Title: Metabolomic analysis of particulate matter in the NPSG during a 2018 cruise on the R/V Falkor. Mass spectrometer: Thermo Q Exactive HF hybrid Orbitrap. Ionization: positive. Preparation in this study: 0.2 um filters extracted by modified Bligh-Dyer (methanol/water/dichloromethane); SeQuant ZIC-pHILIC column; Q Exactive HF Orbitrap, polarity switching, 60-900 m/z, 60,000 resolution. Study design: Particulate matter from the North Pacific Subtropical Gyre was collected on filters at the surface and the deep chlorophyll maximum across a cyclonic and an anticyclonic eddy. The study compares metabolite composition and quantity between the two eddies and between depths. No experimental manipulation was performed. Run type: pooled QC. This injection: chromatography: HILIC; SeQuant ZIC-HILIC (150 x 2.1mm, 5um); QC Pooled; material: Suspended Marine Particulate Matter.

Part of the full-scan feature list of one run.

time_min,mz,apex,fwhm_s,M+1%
2.22,171.065,2.1e5,29,-
2.22,156.102,1.6e5,54,-
2.22,147.080,1.3e5,42,-
2.22,182.032,9.2e4,35,-
2.22,223.096,9.2e4,67,-
2.22,160.133,8.7e4,5,-
2.22,138.055,7.3e4,42,-
2.22,172.116,6.8e4,49,-
2.22,147.092,6.3e4,10,-
2.22,87.092,5.8e4,19,-
2.22,277.890,5.7e4,7,-
2.22,199.042,5.0e4,11,-
2.23,206.139,2.3e5,21,-
2.23,106.066,8.6e4,30,-
2.23,60.065,7.2e4,87,-
2.23,279.890,7.0e4,7,-
2.23,178.086,6.7e4,4,-
2.27,147.931,1.5e5,14,-
2.27,284.149,1.3e5,37,-
2.27,243.159,6.4e4,141,-
2.27,88.040,5.3e4,20,-
2.28,200.128,2.3e5,42,-
2.28,298.097,7.4e4,18,-
2.28,231.116,7.3e4,70,-
2.28,190.072,7.0e4,17,-
2.30,282.170,4.8e4,11,-
2.34,164.107,7.1e4,48,-
2.34,169.069,5.6e4,16,-
2.36,135.097,9.6e4,17,-
2.36,313.045,6.5e4,96,-
2.36,110.105,4.6e4,5,-
2.37,119.090,4.6e4,9,-
2.39,143.067,4.9e4,25,-
2.42,314.185,1.1e5,24,-
2.42,315.191,5.3e4,6,-
2.42,310.310,5.2e4,19,-
2.42,362.254,4.8e4,16,-
2.42,321.211,4.8e4,12,-
2.43,354.051,6.8e4,49,-
2.45,212.136,6.5e4,29,-
2.45,90.056,6.3e4,26,-
2.45,64.017,6.1e4,23,-
2.45,265.143,5.8e4,6,-
2.45,281.174,5.5e4,9,-
2.45,163.033,5.4e4,9,-
2.45,192.096,5.4e4,10,-
2.45,406.208,5.1e4,27,-
2.45,339.180,5.1e4,22,-
2.45,241.004,4.9e4,18,-
2.45,464.286,4.8e4,8,-
2.46,116.119,9.4e4,96,-
2.46,309.169,4.9e4,9,-
2.48,157.122,4.8e4,10,-
2.48,363.221,4.7e4,9,-
2.49,79.022,1.4e5,21,-
2.49,434.275,7.6e4,113,-
2.49,121.966,5.4e4,33,-
2.49,278.211,5.1e4,8,-
2.51,327.142,5.9e4,85,-
2.51,379.216,4.8e4,20,-
2.54,466.265,6.0e4,32,-
2.56,87.092,2.4e5,8,-
2.56,101.071,1.1e5,16,-
2.57,193.086,5.1e4,24,-
2.59,197.122,6.3e4,16,-
2.59,402.249,6.2e4,59,-
2.59,265.143,6.1e4,11,-
2.59,244.191,5.8e4,33,-
2.60,239.175,2.4e5,29,-
2.60,97.040,1.4e5,24,-
2.60,168.096,9.9e4,21,-
2.60,267.121,8.4e4,336,-
2.60,96.045,6.7e4,39,-
2.60,167.093,6.2e4,19,-
2.60,343.212,4.8e4,9,-
2.63,365.237,4.8e4,11,-
2.66,345.191,5.1e4,10,-
2.66,97.102,4.9e4,32,-
2.66,188.092,4.6e4,9,-
2.69,253.107,9.2e4,28,-
2.69,235.098,8.3e4,17,-
2.69,234.064,7.7e4,15,-
2.69,294.952,7.6e4,179,-
2.69,148.097,6.1e4,12,-
2.69,301.127,6.0e4,69,-
2.69,110.105,5.8e4,21,-
2.69,359.207,5.1e4,12,-
2.69,287.185,5.0e4,12,-
2.71,131.075,1.3e5,16,-
2.71,385.184,5.3e4,14,-
2.71,140.107,4.7e4,7,-
2.75,117.103,5.1e4,18,-
2.77,85.029,4.9e4,11,-
2.78,340.197,7.5e4,70,-
2.78,355.174,6.1e4,13,-
2.78,494.296,5.1e4,23,-
2.78,379.216,4.9e4,11,-
2.80,362.254,5.3e4,7,-
2.81,322.222,6.0e4,84,-
2.81,140.079,5.6e4,41,-
2.83,124.112,1.2e5,44,-
2.83,310.310,5.7e4,39,-
2.83,274.129,4.3e4,9,-
2.84,142.123,1.5e5,46,-
2.84,454.265,6.6e4,45,-
2.84,240.123,6.2e4,47,-
2.84,83.086,5.5e4,23,-
2.84,237.159,5.5e4,10,-
2.84,392.264,5.4e4,20,-
2.84,313.996,5.2e4,18,-
2.86,278.196,6.3e4,55,-
2.86,432.259,5.9e4,65,-
2.86,358.222,5.4e4,16,-
2.88,319.195,5.6e4,14,-
2.88,369.228,4.9e4,23,-
2.88,284.295,4.7e4,8,-
2.89,87.056,8.7e4,33,-
2.89,399.200,5.7e4,39,-
2.89,220.154,5.6e4,36,-
2.91,235.132,6.0e4,75,-
2.91,387.200,5.3e4,6,-
2.91,167.118,4.8e4,17,-
2.92,281.138,6.3e4,38,-
2.92,101.071,6.1e4,38,-
2.92,345.191,6.0e4,12,-
2.92,227.092,5.7e4,32,-
2.92,230.175,5.5e4,11,-
2.92,336.238,5.0e4,7,-
2.92,157.122,4.8e4,8,-
2.94,195.081,1.5e5,32,-
2.94,153.102,6.5e4,106,-
2.94,309.169,4.8e4,7,-
2.95,237.911,1.8e5,15,-
2.95,103.087,5.6e4,23,-
2.97,157.086,2.3e5,480,-
2.97,411.989,1.1e5,22,-
2.97,354.051,6.6e4,6,-
2.98,136.062,1.5e5,19,-
2.98,161.133,6.2e4,59,-
2.98,297.050,5.2e4,4,-
2.98,256.155,4.5e4,11,-
3.00,103.956,1.4e5,24,-
3.00,121.966,8.1e4,20,-
3.00,105.954,6.9e4,18,-
3.00,107.050,5.8e4,27,-
3.00,464.286,5.0e4,16,-
3.00,354.940,4.7e4,7,-
3.01,188.092,5.3e4,14,-
3.03,234.918,5.9e4,9,-
3.03,142.086,5.3e4,26,-
3.04,128.071,1.0e5,236,-
3.04,466.265,6.3e4,37,-
3.04,444.867,5.6e4,10,-
3.04,454.265,5.3e4,5,-
3.04,323.188,5.0e4,18,-
3.04,118.123,4.5e4,8,-
3.06,93.045,9.3e4,23,-
3.06,321.211,5.5e4,5,-
3.06,212.136,5.2e4,27,-
3.06,244.118,5.0e4,7,-
3.07,270.134,1.1e5,41,-
3.07,258.170,5.9e4,54,-
3.09,223.097,5.9e4,17,-
3.09,359.206,5.5e4,14,-
3.09,237.160,4.8e4,12,-
3.10,122.043,5.9e4,8,-
3.10,313.996,5.5e4,9,-
3.13,249.154,9.6e4,22,-
3.13,113.071,7.0e4,51,-
3.13,167.118,4.8e4,7,-
3.15,116.071,2.0e5,27,-
3.15,110.072,1.6e5,93,-
3.15,150.091,1.3e5,451,-
3.15,279.158,5.8e4,17,-
3.15,117.103,4.7e4,5,-
3.15,274.129,4.5e4,9,-
3.16,71.050,6.1e4,153,-
3.16,125.079,5.8e4,16,-
3.18,125.043,9.3e4,20,-
3.18,406.208,5.2e4,13,-
3.20,154.080,1.1e5,16,-
3.20,247.167,5.2e4,44,-
3.21,172.091,1.0e5,16,-
3.21,336.165,5.4e4,11,-
3.21,83.015,5.2e4,16,-
3.23,383.153,1.2e5,21,-
3.23,90.092,5.9e4,19,-
3.23,230.175,5.3e4,12,-
3.23,84.056,4.8e4,9,-
3.27,214.065,1.6e5,23,-
3.29,273.095,7.1e4,33,-
3.29,244.191,6.0e4,23,-
3.32,194.067,1.2e5,16,-
3.32,288.144,5.3e4,25,-
3.33,150.085,1.1e5,22,-
3.33,452.249,5.0e4,9,-
3.33,97.102,4.6e4,6,-
3.33,158.081,4.5e4,6,-
3.35,196.091,9.4e4,21,-
3.35,265.143,5.7e4,52,-
3.35,221.064,5.4e4,6,-
3.35,253.105,5.4e4,18,-
3.35,103.087,5.0e4,5,-
3.35,239.074,4.8e4,5,-
3.35,307.195,4.4e4,10,-
3.36,385.184,5.1e4,9,-
3.36,363.221,4.9e4,7,-
3.36,295.153,4.6e4,6,-
3.36,323.187,4.1e4,6,-
3.38,218.103,5.9e4,44,-
3.38,392.265,5.0e4,24,-
3.39,399.200,4.7e4,6,-
3.45,237.185,5.3e4,19,-
3.45,110.069,5.1e4,5,-
3.45,88.040,4.7e4,8,-
3.45,88.051,4.6e4,13,-
3.47,253.180,8.5e4,328,-
3.47,128.107,6.0e4,42,-
3.47,117.103,5.3e4,16,-
3.47,321.211,5.2e4,10,-
3.49,215.164,1.5e5,459,-
3.49,179.143,9.0e4,410,-
3.49,232.191,7.2e4,81,-
3.49,315.301,6.9e4,53,-
3.49,247.167,6.8e4,40,-
3.49,315.143,6.5e4,129,-
3.49,388.233,5.7e4,85,-
3.49,236.149,5.6e4,16,-
3.49,157.122,5.3e4,19,-
3.49,494.297,5.2e4,8,-
3.49,464.286,5.0e4,6,-
3.50,87.092,5.7e4,17,-
3.50,149.060,5.6e4,34,-
3.50,235.132,4.7e4,6,-
3.52,358.222,5.3e4,16,-
3.55,269.101,6.7e4,16,-
3.56,164.101,1.1e5,24,-
3.56,93.041,7.2e4,158,-
3.56,310.310,6.8e4,59,-
3.58,110.105,5.5e4,32,-
3.58,339.180,5.3e4,29,-
3.58,240.142,4.3e4,6,-
3.59,90.056,6.2e4,59,-
3.59,220.154,5.7e4,19,-
3.59,172.116,5.0e4,17,-
3.59,142.086,4.6e4,9,-
3.61,295.153,4.7e4,12,-
3.61,230.175,4.6e4,11,-
3.64,83.086,6.3e4,114,-
3.64,235.132,6.0e4,11,-
3.64,354.051,6.0e4,14,-
3.64,126.092,4.3e4,8,-
3.67,214.107,5.4e4,13,-
3.67,284.149,4.9e4,9,-
3.68,151.148,1.1e5,292,-
3.68,119.069,7.2e4,76,-
3.68,73.532,6.3e4,37,-
3.68,84.056,5.3e4,28,-
3.68,188.092,5.2e4,14,-
3.68,107.050,4.8e4,10,-
3.70,72.081,1.8e5,19,-
3.70,147.984,7.2e4,134,-
3.71,301.165,1.4e5,459,-
3.71,115.087,1.2e5,19,-
3.71,223.097,7.4e4,45,-
3.71,274.129,6.4e4,19,-
3.71,343.212,5.9e4,40,-
3.71,284.295,5.9e4,10,-
3.71,85.029,5.7e4,44,-
3.71,167.118,5.4e4,21,-
3.71,142.123,5.1e4,11,-
3.71,157.170,4.6e4,8,-
3.73,237.911,7.4e4,96,-
3.74,452.249,6.1e4,20,-
3.74,362.254,5.7e4,9,-
3.74,392.264,5.1e4,5,-
3.76,141.114,9.0e4,16,-
3.76,240.123,6.9e4,97,-
3.76,221.154,6.2e4,154,-
3.76,278.196,5.8e4,13,-
3.76,256.264,5.4e4,16,-
3.76,277.199,5.2e4,9,-
3.76,363.221,4.7e4,6,-
3.77,151.123,1.5e5,459,-
3.77,433.094,1.1e5,15,-
3.77,386.042,8.8e4,12,-
3.77,207.138,8.7e4,403,-
3.77,96.089,6.9e4,223,-
3.77,172.116,5.7e4,18,-
3.77,301.127,5.1e4,11,-
3.79,253.144,1.9e5,469,-
3.79,449.090,1.6e5,17,-
3.79,120.033,1.4e5,16,-
3.79,525.085,8.4e4,7,-
3.79,154.053,8.1e4,10,-
3.79,345.191,6.6e4,13,-
3.79,313.143,5.3e4,7,-
3.80,121.030,8.0e4,12,-
3.82,188.038,8.7e4,11,-
3.82,64.017,6.9e4,20,-
3.82,60.065,6.5e4,63,-
3.82,87.092,6.0e4,5,-
3.82,140.107,5.0e4,11,-
3.83,152.082,6.7e4,122,-
3.85,222.149,6.8e4,129,-
3.85,149.060,6.8e4,29,-
3.85,385.184,5.6e4,17,-
3.85,256.264,5.5e4,8,-
3.87,336.165,5.2e4,6,-
3.87,116.119,4.4e4,14,-
3.88,96.045,8.6e4,19,-
3.88,235.132,6.1e4,8,-
3.88,182.118,6.0e4,16,-
3.88,406.208,5.9e4,59,-
3.88,180.045,5.4e4,8,-
3.88,369.190,5.3e4,15,-
3.88,462.270,5.2e4,13,-
3.90,227.092,6.6e4,63,-
3.90,363.221,5.8e4,11,-
3.90,83.015,5.7e4,16,-
3.90,256.155,5.3e4,9,-
3.90,309.170,5.1e4,9,-
3.91,269.138,1.6e5,401,-
3.91,244.191,6.4e4,38,-
3.91,241.004,6.1e4,41,-
3.91,172.133,5.7e4,20,-
3.91,268.155,5.4e4,38,-
3.93,223.133,1.5e5,465,-
3.93,243.159,6.5e4,103,-
3.93,117.103,5.6e4,17,-
3.93,301.127,5.6e4,42,-
3.93,284.150,5.5e4,7,-
3.93,230.175,5.1e4,23,-
3.94,119.069,6.0e4,11,-
3.94,313.045,5.9e4,5,-
3.94,87.056,4.9e4,17,-
3.96,101.071,1.4e5,5,-
3.96,322.222,6.6e4,12,-
3.96,129.066,6.5e4,11,-
3.96,319.195,6.2e4,23,-
3.97,198.080,5.9e4,9,-
4.00,90.056,6.0e4,18,-
4.00,295.153,4.8e4,7,-
4.02,274.165,1.9e5,466,-
4.02,196.083,1.5e5,20,-
4.02,133.084,1.0e5,13,-
4.02,180.096,8.1e4,14,-
4.02,402.249,7.0e4,17,-
4.02,323.187,5.9e4,42,-
4.02,464.285,5.5e4,10,-
4.02,345.191,5.4e4,7,-
4.04,134.090,1.6e5,18,-
4.05,220.154,5.5e4,25,-
4.05,212.136,5.5e4,36,-
4.07,182.109,9.0e4,13,-
4.07,135.097,9.0e4,20,-
4.07,167.118,6.4e4,55,-
4.08,215.128,2.5e5,470,-
4.08,205.122,6.9e4,194,-
4.08,362.181,6.1e4,17,-
4.08,73.532,5.8e4,29,-
4.08,85.029,5.6e4,11,-
4.08,339.180,5.3e4,9,-
4.08,140.107,5.1e4,7,-
4.10,244.118,5.9e4,31,-
4.10,84.056,4.9e4,9,-
4.13,420.223,5.7e4,28,-
4.13,385.222,4.9e4,6,-
4.14,137.046,2.5e5,20,-
4.14,241.155,1.1e5,413,-
4.14,235.132,5.5e4,14,-
4.14,278.212,4.5e4,12,-
4.16,139.086,6.9e4,139,-
4.16,64.017,6.6e4,11,-
4.16,161.133,6.2e4,57,-
4.17,173.081,7.5e4,179,-
4.17,140.079,6.4e4,115,-
4.17,188.092,5.7e4,14,-
4.19,184.097,6.7e4,72,-
4.19,231.116,6.1e4,69,-
4.19,214.108,5.7e4,14,-
4.19,97.102,5.0e4,12,-
4.21,218.139,2.6e5,38,-
4.21,213.149,1.7e5,444,-
4.21,325.201,1.0e5,382,-
4.21,297.170,9.9e4,433,-
4.21,313.045,6.6e4,51,-
4.21,166.072,6.1e4,23,-
4.21,359.206,5.8e4,21,-
4.21,88.051,4.4e4,6,-
4.22,99.081,2.6e5,477,-
4.22,452.249,6.4e4,35,-
4.22,218.103,5.6e4,33,-
4.22,107.050,5.4e4,51,-
4.22,253.105,4.9e4,20,-
4.22,345.191,4.9e4,7,-
4.24,162.076,8.4e4,32,-
4.24,327.142,6.4e4,43,-
4.24,96.045,6.1e4,11,-
4.24,322.222,6.0e4,22,-
